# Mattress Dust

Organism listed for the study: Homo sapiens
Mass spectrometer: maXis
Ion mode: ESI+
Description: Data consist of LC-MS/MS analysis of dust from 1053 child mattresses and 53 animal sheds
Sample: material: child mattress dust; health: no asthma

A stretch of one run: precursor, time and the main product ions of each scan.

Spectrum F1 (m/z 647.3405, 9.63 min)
527.392:6 528.396:2 647.340:100

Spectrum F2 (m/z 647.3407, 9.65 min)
527.391:5 528.391:3 644.445:5 645.443:3 647.341:100

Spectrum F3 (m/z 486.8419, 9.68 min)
133.087:100 177.110:44 221.143:61 485.342:65

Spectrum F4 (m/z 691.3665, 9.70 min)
133.087:1 571.419:4 691.366:100

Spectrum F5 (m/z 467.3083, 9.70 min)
144.078:6 281.246:14 309.281:17 467.306:100

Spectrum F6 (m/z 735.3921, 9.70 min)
133.089:2 325.269:2 436.338:3 615.441:2 635.460:2 735.394:100

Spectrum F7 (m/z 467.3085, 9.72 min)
309.279:44 310.282:15 311.285:13 333.190:11 467.308:100

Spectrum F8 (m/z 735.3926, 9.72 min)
615.443:2 635.461:2 735.393:100

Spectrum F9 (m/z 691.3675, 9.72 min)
177.113:2 571.416:4 572.436:4 691.367:100

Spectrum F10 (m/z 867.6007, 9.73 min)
867.473:14 867.601:100

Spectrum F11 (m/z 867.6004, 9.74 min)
133.084:1 867.601:100

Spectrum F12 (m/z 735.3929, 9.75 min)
133.085:4 144.076:7 166.089:8 177.109:5 221.138:3 333.190:4 457.313:3 616.445:3 735.393:100

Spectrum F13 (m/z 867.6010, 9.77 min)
867.468:12 867.601:100

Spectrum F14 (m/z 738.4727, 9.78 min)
133.085:6 144.074:4 166.087:5 177.113:4 210.112:7 221.135:4 350.301:9 377.212:5 413.182:6 735.392:17 735.520:98 736.394:17 736.525:72 738.473:100

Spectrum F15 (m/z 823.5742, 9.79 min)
177.111:1 823.575:100

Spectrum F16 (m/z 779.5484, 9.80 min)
133.085:2 184.074:3 779.548:100

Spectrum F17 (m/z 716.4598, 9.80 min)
133.084:5 144.077:4 166.090:2 716.458:100

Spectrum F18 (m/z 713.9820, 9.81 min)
133.086:79 144.077:56 166.090:31 177.111:100 188.104:32 232.129:31

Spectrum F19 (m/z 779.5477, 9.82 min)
184.074:2 779.549:100

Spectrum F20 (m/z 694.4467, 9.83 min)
133.084:2 144.076:4 166.089:2 177.115:3 188.101:3 283.260:1 333.188:1 377.215:4 691.374:3 691.495:60 692.368:1 692.498:39 694.446:100

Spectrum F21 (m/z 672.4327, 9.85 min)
133.087:5 144.077:4 166.090:2 177.110:2 188.103:3 333.186:2 377.214:2 378.220:2 421.237:2 515.358:2 672.433:100

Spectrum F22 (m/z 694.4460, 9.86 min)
133.088:4 166.087:2 283.262:3 355.067:2 691.358:3 691.495:100 692.499:71 694.445:28

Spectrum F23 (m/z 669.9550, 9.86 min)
117.089:21 133.086:74 144.075:100 166.089:33 177.112:90 178.115:27 188.100:28 210.115:24 221.135:25 283.260:24 285.203:23 289.164:27 333.188:52 377.214:57 421.235:24 613.357:24

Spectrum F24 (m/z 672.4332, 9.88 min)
133.086:9 144.076:6 166.091:3 177.111:4 283.260:9 333.192:4 670.552:3 672.433:100

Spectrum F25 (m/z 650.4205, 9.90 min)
133.087:3 144.077:3 166.087:2 177.111:2 647.470:100 648.473:69 650.421:79

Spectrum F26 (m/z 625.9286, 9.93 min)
117.092:14 133.085:75 144.074:22 155.097:14 166.090:30 177.112:76 188.102:19 210.116:13 241.179:19 283.263:100 289.160:16 311.292:15 333.187:43 375.197:13 377.215:44 421.239:15 613.338:13

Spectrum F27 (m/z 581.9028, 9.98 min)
124.083:25 131.072:20 133.086:100 144.077:56 166.090:50 177.112:57 188.102:26 199.092:21 221.140:30 283.263:64 284.262:23 289.159:32 309.191:19 333.187:24 377.213:34 419.222:31 421.236:29 515.358:18

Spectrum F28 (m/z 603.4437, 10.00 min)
562.366:1 603.444:100

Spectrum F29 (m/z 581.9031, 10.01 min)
133.084:69 144.078:55 166.086:54 177.111:100 221.140:38 283.264:38 333.187:51 377.213:45 421.233:58

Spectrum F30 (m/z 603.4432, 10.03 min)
603.315:3 603.443:100

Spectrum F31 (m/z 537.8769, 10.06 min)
133.086:52 144.077:58 166.090:25 177.112:49 188.101:19 333.183:19 377.211:31 427.296:18 441.211:30 479.345:31 497.278:100 498.284:40 507.273:19 535.270:53 536.272:40

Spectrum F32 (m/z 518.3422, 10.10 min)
144.075:5 333.182:4 481.259:4 499.354:4 515.392:86 516.395:72 518.343:100

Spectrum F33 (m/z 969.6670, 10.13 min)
969.669:100

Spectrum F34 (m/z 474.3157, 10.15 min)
133.089:4 307.110:6 393.206:5 471.364:76 472.368:51 474.315:100

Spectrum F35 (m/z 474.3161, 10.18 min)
251.047:11 363.169:15 471.365:100 472.367:79 474.314:83

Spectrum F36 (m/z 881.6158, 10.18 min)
177.112:2 881.616:100

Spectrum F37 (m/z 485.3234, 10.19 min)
197.148:5 327.155:7 329.171:11 345.169:5 483.301:6 483.365:8 485.324:100

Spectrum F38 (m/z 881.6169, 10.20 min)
877.664:1 881.617:100

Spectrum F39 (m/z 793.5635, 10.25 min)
793.564:100

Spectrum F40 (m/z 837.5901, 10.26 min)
835.564:3 837.591:100

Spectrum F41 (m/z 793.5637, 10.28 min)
791.621:1 793.565:100

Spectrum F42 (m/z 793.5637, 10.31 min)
133.084:5 793.564:100

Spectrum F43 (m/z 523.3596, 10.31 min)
211.094:4 481.247:7 521.340:9 523.358:100

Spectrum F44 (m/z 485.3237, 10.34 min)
125.095:8 171.103:7 329.172:13 345.169:5 482.370:6 483.307:14 483.367:6 485.323:100

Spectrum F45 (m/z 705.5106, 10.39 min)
184.073:4 309.279:10 703.489:4 705.510:100

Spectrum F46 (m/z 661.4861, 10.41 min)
661.353:1 661.486:100

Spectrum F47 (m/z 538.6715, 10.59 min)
282.278:100 283.281:28 299.304:30 538.672:49

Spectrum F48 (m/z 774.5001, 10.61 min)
133.085:9 144.075:9 166.089:6 177.114:8 184.071:4 377.212:3 774.501:100

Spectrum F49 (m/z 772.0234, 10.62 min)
133.085:100 144.074:36 166.089:66 177.112:55 188.100:46 221.139:32 232.130:31 254.140:36 265.159:36 331.172:34 333.187:32 377.216:61

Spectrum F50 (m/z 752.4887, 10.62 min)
133.085:5 134.090:2 144.074:6 166.089:4 177.115:3 188.104:4 221.136:4 232.125:2 333.188:4 377.214:3 419.233:4 749.546:2 750.481:2 752.488:100

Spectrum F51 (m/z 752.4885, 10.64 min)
133.085:9 144.077:5 166.091:4 177.111:4 184.071:2 188.102:5 210.115:3 221.138:2 276.159:2 333.187:2 377.216:3 683.389:2 750.521:2 750.572:2 752.488:100

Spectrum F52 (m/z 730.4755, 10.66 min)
133.086:7 144.075:6 166.087:3 177.112:4 178.116:1 184.072:1 188.101:3 210.111:2 221.137:2 232.128:1 333.186:2 341.338:2 377.213:3 421.236:2 465.264:1 728.495:3 730.475:100

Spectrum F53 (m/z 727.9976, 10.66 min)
133.085:100 144.076:56 166.090:48 177.111:98 188.103:23 210.118:26 221.136:22 232.129:18 254.142:18 265.168:17 287.139:21 333.190:23 377.215:36 419.224:21 465.267:21 701.393:18

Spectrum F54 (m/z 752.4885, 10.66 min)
166.091:10 177.113:8 188.101:7 333.191:5 419.226:5 750.513:6 752.489:100

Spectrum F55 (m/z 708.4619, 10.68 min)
97.101:1 133.087:3 144.076:5 166.088:3 177.112:3 188.103:2 309.276:7 310.284:2 311.294:1 314.236:1 323.257:4 324.258:1 333.186:2 377.214:2 419.228:1 421.241:1 706.595:2 708.462:100

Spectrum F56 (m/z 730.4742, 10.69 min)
133.085:3 144.077:8 166.089:3 177.113:3 188.103:2 210.112:3 221.135:3 232.132:2 333.183:3 728.488:7 730.475:100

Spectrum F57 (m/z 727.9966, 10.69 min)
133.086:100 144.076:77 166.091:53 177.112:76 188.101:34 311.291:39 377.214:43 421.238:40

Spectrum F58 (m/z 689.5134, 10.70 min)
133.087:5 686.447:44 686.949:46 687.451:32 687.957:8 689.515:100

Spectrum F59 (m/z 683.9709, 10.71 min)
133.086:68 134.089:26 144.074:79 166.088:49 177.112:100 188.102:72 210.113:25 221.139:52 232.126:47 283.261:47 284.264:31 311.292:31 323.257:39 333.192:29 377.215:56 421.238:58 680.435:33 681.577:30

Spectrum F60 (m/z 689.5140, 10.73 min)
686.448:100 686.950:87 687.378:2 687.451:54 687.953:19 689.518:21

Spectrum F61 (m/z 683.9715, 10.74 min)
133.085:100 144.076:79 166.090:46 177.112:90 188.102:42 199.095:19 210.115:51 221.138:27 265.163:23 283.263:93 284.263:26 311.297:27 325.271:26 333.186:34 377.212:25 421.240:20 499.357:22 681.446:20

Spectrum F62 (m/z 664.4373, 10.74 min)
133.086:5 144.078:3 166.089:3 177.110:2 188.104:3 210.116:1 221.134:1 307.272:1 377.213:1 378.214:1 421.241:2 465.261:1 661.474:2 664.437:100

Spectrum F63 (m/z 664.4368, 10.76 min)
133.085:3 144.076:3 166.090:3 177.112:3 188.102:1 210.113:1 221.138:1 287.150:1 311.294:1 333.188:2 377.217:2 419.226:1 421.241:1 422.243:1 441.323:1 661.474:1 662.481:1 664.437:100

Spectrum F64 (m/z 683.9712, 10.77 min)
133.086:65 144.078:50 177.114:39 188.102:30 221.140:28 283.263:100 284.264:28 297.244:30 311.291:72 323.256:33 325.270:36 680.449:32

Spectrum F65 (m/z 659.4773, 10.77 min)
131.069:8 133.085:38 134.090:6 144.076:22 166.089:22 177.113:24 188.102:12 210.115:10 221.136:11 232.130:6 243.120:6 254.141:8 333.187:7 377.214:14 499.357:7 613.335:7 657.372:10 659.469:100

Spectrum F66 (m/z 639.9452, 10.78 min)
117.091:16 133.086:92 144.077:67 166.090:59 177.113:100 188.103:26 221.140:25 309.278:14 311.295:27 333.190:26 377.212:35 421.245:23 471.333:23 557.409:15 613.341:17

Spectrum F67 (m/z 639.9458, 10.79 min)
117.090:20 133.086:100 134.089:24 144.077:98 166.089:94 177.113:68 188.101:59 210.115:24 221.137:38 232.130:19 289.158:18 314.244:20 333.189:50 377.212:64 421.240:24 471.328:19 569.317:16 613.345:22

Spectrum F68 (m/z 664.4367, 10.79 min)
133.086:4 144.077:4 166.090:4 177.113:2 221.138:3 333.188:2 377.214:2 661.478:2 662.487:2 664.434:100

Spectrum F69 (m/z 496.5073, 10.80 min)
283.262:8 311.294:100 312.299:24 313.302:4 496.507:34

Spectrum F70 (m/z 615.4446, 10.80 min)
101.071:4 133.085:18 144.077:6 166.090:9 177.112:13 188.103:8 210.112:5 221.137:5 377.218:9 421.238:5 613.344:4 615.443:100

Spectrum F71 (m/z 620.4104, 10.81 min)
133.086:3 144.076:2 155.102:1 166.089:3 177.111:3 188.104:1 210.114:1 221.139:1 333.188:1 377.214:2 421.241:1 463.261:1 499.357:1 525.287:1 613.333:1 617.452:2 618.460:1 620.410:100

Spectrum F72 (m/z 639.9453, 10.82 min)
124.082:18 133.085:74 144.077:57 166.089:67 177.112:100 188.101:51 215.125:22 221.139:30 253.217:19 255.232:20 289.162:20 309.279:26 333.189:40 377.213:33 419.230:19 421.242:37 485.344:23 569.323:24

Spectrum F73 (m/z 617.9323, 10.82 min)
102.066:31 133.085:96 134.087:18 144.077:100 166.090:60 177.113:73 188.104:54 210.116:33 221.137:36 331.170:18 333.189:37 375.197:27 377.214:46 421.237:28 463.249:21 507.275:18 613.333:29 615.440:99

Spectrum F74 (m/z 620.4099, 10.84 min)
133.086:4 144.076:5 166.089:2 177.113:3 188.104:2 210.116:1 221.137:1 333.185:2 377.214:2 393.223:1 421.242:1 441.313:1 457.316:1 507.279:1 543.388:1 613.336:1 617.459:1 620.409:100
